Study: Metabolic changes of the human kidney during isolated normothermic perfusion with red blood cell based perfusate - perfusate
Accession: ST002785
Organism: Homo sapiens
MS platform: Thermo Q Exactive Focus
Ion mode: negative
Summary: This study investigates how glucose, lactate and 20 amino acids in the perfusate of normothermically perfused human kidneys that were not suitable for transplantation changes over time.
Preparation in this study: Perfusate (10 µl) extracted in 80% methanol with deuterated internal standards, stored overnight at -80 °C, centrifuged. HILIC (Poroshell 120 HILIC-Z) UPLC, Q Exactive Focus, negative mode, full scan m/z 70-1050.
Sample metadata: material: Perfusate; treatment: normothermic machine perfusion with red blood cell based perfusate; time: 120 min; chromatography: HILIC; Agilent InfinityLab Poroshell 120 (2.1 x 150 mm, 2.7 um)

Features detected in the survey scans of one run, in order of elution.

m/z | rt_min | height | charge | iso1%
122.024 | 19.35 | 3.0e4 | - | -
424.077 | 19.35 | 4.5e4 | - | -
79.956 | 19.36 | 3.2e4 | - | -
125.900 | 19.36 | 4.5e4 | - | -
78.959 | 19.38 | 3.0e4 | - | -
147.946 | 19.40 | 4.5e4 | - | -
357.103 | 19.40 | 3.3e4 | - | -
270.888 | 19.41 | 4.0e4 | - | -
290.107 | 19.43 | 4.1e4 | - | -
118.999 | 19.46 | 4.2e4 | - | -
79.956 | 19.46 | 2.9e4 | - | -
119.069 | 19.48 | 4.6e4 | - | -
119.001 | 19.50 | 4.1e4 | - | -
119.069 | 19.52 | 4.6e4 | - | -
76.970 | 19.52 | 1.1e5 | - | -
125.900 | 19.52 | 4.5e4 | - | -
368.081 | 19.55 | 1.3e5 | - | -
288.081 | 19.55 | 1.1e5 | - | -
272.062 | 19.55 | 1.2e5 | - | -
119.070 | 19.56 | 3.7e4 | - | -
125.900 | 19.61 | 3.6e4 | - | -
132.030 | 19.61 | 3.2e4 | - | -
436.059 | 19.63 | 9.8e4 | - | -
79.956 | 19.63 | 3.1e4 | - | -
348.934 | 19.63 | 4.2e4 | 1 | 36
137.035 | 19.66 | 3.2e4 | - | -
232.979 | 19.66 | 1.5e5 | - | -
288.082 | 19.67 | 1.0e5 | - | -
167.057 | 19.69 | 1.8e5 | - | -
119.000 | 19.70 | 4.2e4 | - | -
79.956 | 19.71 | 3.1e4 | - | -
123.021 | 19.72 | 7.4e4 | - | -
119.069 | 19.72 | 4.5e4 | - | -
96.977 | 19.76 | 1.4e5 | - | -
119.070 | 19.76 | 3.6e4 | - | -
186.077 | 19.79 | 9.7e4 | - | -
76.970 | 19.80 | 1.2e5 | - | -
187.072 | 19.81 | 3.4e4 | - | -
119.000 | 19.83 | 4.1e4 | - | -
615.174 | 19.86 | 7.5e4 | - | -
220.971 | 19.87 | 7.5e4 | - | -
292.114 | 19.87 | 4.3e4 | - | -
125.900 | 19.90 | 4.1e4 | - | -
79.956 | 19.90 | 3.0e4 | - | -
96.977 | 19.91 | 1.3e5 | - | -
119.069 | 19.91 | 4.0e4 | - | -
96.985 | 19.92 | 4.2e4 | - | -
229.119 | 19.93 | 7.1e4 | - | -
76.970 | 19.96 | 1.2e5 | - | -
125.900 | 19.96 | 4.1e4 | - | -
248.989 | 19.96 | 3.9e4 | - | -
249.986 | 19.96 | 4.0e4 | - | -
168.050 | 19.97 | 1.5e5 | - | -
157.976 | 19.97 | 5.3e4 | - | -
244.961 | 19.98 | 7.6e4 | - | -
119.001 | 19.98 | 3.5e4 | - | -
79.956 | 19.98 | 2.9e4 | - | -
96.977 | 20.00 | 1.4e5 | - | -
364.055 | 20.03 | 9.1e4 | - | -
222.968 | 20.04 | 3.0e4 | - | -
76.970 | 20.05 | 1.3e5 | - | -
232.924 | 20.06 | 3.8e4 | - | -
125.900 | 20.07 | 4.2e4 | - | -
119.070 | 20.08 | 4.1e4 | - | -
96.977 | 20.10 | 1.4e5 | - | -
119.001 | 20.11 | 3.3e4 | - | -
557.149 | 20.13 | 4.2e4 | - | -
96.977 | 20.15 | 1.4e5 | - | -
76.970 | 20.15 | 1.3e5 | - | -
173.957 | 20.16 | 1.1e5 | - | -
555.153 | 20.17 | 2.4e5 | - | -
140.986 | 20.18 | 5.9e4 | - | -
96.977 | 20.18 | 1.5e5 | - | -
76.970 | 20.20 | 1.3e5 | - | -
79.956 | 20.20 | 3.0e4 | - | -
76.970 | 20.23 | 1.2e5 | - | -
119.070 | 20.23 | 3.1e4 | - | -
237.949 | 20.25 | 1.3e5 | - | -
96.977 | 20.26 | 1.4e5 | - | -
76.970 | 20.26 | 1.3e5 | - | -
140.986 | 20.26 | 5.1e4 | - | -
125.900 | 20.28 | 3.6e4 | - | -
556.155 | 20.28 | 6.7e4 | - | -
313.930 | 20.30 | 5.7e4 | - | -
214.021 | 20.30 | 4.2e4 | - | -
76.970 | 20.31 | 1.4e5 | - | -
125.900 | 20.32 | 3.7e4 | - | -
96.977 | 20.33 | 1.6e5 | - | -
95.980 | 20.35 | 2.5e5 | - | -
119.000 | 20.38 | 3.6e4 | - | -
151.026 | 20.42 | 1.3e5 | - | -
119.070 | 20.43 | 3.4e4 | - | -
96.977 | 20.44 | 1.5e5 | - | -
236.953 | 20.47 | 1.1e5 | - | -
125.900 | 20.47 | 3.8e4 | - | -
76.970 | 20.47 | 1.4e5 | - | -
140.986 | 20.47 | 5.2e4 | - | -
208.934 | 20.49 | 2.8e5 | - | -
96.977 | 20.53 | 1.5e5 | - | -
210.931 | 20.53 | 1.2e5 | - | -
144.975 | 20.53 | 6.8e4 | - | -
96.977 | 20.57 | 1.5e5 | - | -
154.947 | 20.59 | 1.3e5 | - | -
125.900 | 20.59 | 3.8e4 | - | -
76.970 | 20.61 | 1.4e5 | - | -
125.900 | 20.63 | 3.4e4 | - | -
577.135 | 20.63 | 3.9e4 | - | -
153.992 | 20.64 | 4.2e4 | - | -
209.934 | 20.65 | 3.3e4 | - | -
96.977 | 20.67 | 1.4e5 | - | -
125.900 | 20.67 | 3.1e4 | - | -
119.000 | 20.67 | 3.3e4 | - | -
76.970 | 20.69 | 1.4e5 | - | -
125.900 | 20.69 | 3.6e4 | - | -
96.977 | 20.71 | 1.5e5 | - | -
96.977 | 20.74 | 1.4e5 | - | -
304.078 | 20.80 | 5.3e4 | - | -
119.001 | 20.80 | 3.0e4 | - | -
370.060 | 20.81 | 1.5e5 | - | -
96.977 | 20.85 | 1.5e5 | - | -
125.900 | 20.91 | 3.4e4 | - | -
96.977 | 20.93 | 1.6e5 | - | -
76.970 | 20.96 | 1.4e5 | - | -
140.986 | 20.96 | 5.1e4 | - | -
96.977 | 20.97 | 1.4e5 | - | -
96.977 | 21.03 | 1.4e5 | - | -
125.900 | 21.04 | 3.8e4 | - | -
76.970 | 21.08 | 1.5e5 | - | -
96.977 | 21.09 | 1.4e5 | - | -
119.070 | 21.12 | 2.9e4 | - | -
234.872 | 21.13 | 3.4e4 | - | -
162.893 | 21.14 | 4.1e4 | - | -
96.977 | 21.15 | 1.5e5 | - | -
96.977 | 21.22 | 1.4e5 | - | -
96.977 | 21.27 | 1.4e5 | - | -
308.060 | 21.30 | 1.1e5 | - | -
240.870 | 21.30 | 5.4e4 | - | -
125.900 | 21.30 | 3.5e4 | - | -
143.915 | 21.31 | 9.1e4 | - | -
96.977 | 21.34 | 1.4e5 | - | -
237.871 | 21.37 | 4.1e4 | - | -
238.870 | 21.38 | 3.9e4 | - | -
96.977 | 21.46 | 1.3e5 | - | -
125.900 | 21.48 | 3.3e4 | - | -
96.977 | 21.52 | 1.4e5 | - | -
125.900 | 21.58 | 3.1e4 | - | -
96.977 | 21.60 | 1.4e5 | - | -
96.977 | 21.63 | 1.4e5 | - | -
96.977 | 21.67 | 1.3e5 | - | -
96.977 | 21.72 | 1.5e5 | - | -
188.965 | 21.79 | 3.4e4 | - | -
339.199 | 21.84 | 4.9e4 | - | -
174.956 | 21.90 | 5.0e4 | - | -
140.986 | 21.95 | 5.4e4 | - | -
96.977 | 21.98 | 1.3e5 | - | -
174.955 | 21.98 | 4.5e4 | - | -
322.054 | 21.99 | 1.6e5 | - | -
468.029 | 21.99 | 5.3e4 | - | -
324.051 | 22.02 | 6.5e4 | - | -
316.889 | 22.02 | 5.1e4 | - | -
216.880 | 22.02 | 2.9e4 | - | -
96.977 | 22.03 | 1.4e5 | - | -
257.939 | 22.04 | 4.1e4 | - | -
125.900 | 22.04 | 3.3e4 | - | -
96.977 | 22.06 | 1.3e5 | - | -
98.967 | 22.07 | 6.7e4 | - | -
174.956 | 22.08 | 4.1e4 | - | -
213.186 | 22.12 | 3.2e4 | - | -
123.988 | 22.13 | 7.0e4 | - | -
96.977 | 22.14 | 1.2e5 | - | -
123.022 | 22.20 | 3.5e4 | - | -
125.900 | 22.20 | 3.2e4 | - | -
76.970 | 22.23 | 1.3e5 | - | -
96.977 | 22.23 | 1.3e5 | - | -
336.898 | 22.31 | 5.4e4 | - | -
164.091 | 22.33 | 4.1e4 | - | -
125.900 | 22.34 | 3.1e4 | - | -
169.834 | 22.35 | 7.6e4 | - | -
119.061 | 22.35 | 7.0e4 | - | -
194.939 | 22.37 | 3.1e4 | - | -
140.986 | 22.38 | 4.5e4 | - | -
205.159 | 22.43 | 1.7e5 | - | -
125.900 | 22.47 | 3.2e4 | - | -
96.977 | 22.48 | 1.3e5 | - | -
116.010 | 22.48 | 4.6e4 | - | -
404.014 | 22.52 | 5.8e4 | - | -
83.033 | 22.52 | 1.1e5 | - | -
206.163 | 22.52 | 3.1e4 | - | -
150.075 | 22.53 | 3.3e4 | - | -
125.900 | 22.53 | 3.0e4 | - | -
269.248 | 22.55 | 6.3e4 | - | -
123.021 | 22.57 | 3.1e4 | - | -
134.080 | 22.58 | 3.4e4 | - | -
135.894 | 22.59 | 9.7e4 | - | -
96.986 | 22.59 | 7.9e4 | - | -
125.900 | 22.59 | 3.1e4 | - | -
276.931 | 22.62 | 1.1e5 | - | -
85.999 | 22.62 | 9.8e4 | - | -
325.183 | 22.63 | 7.4e4 | - | -
125.900 | 22.63 | 3.0e4 | - | -
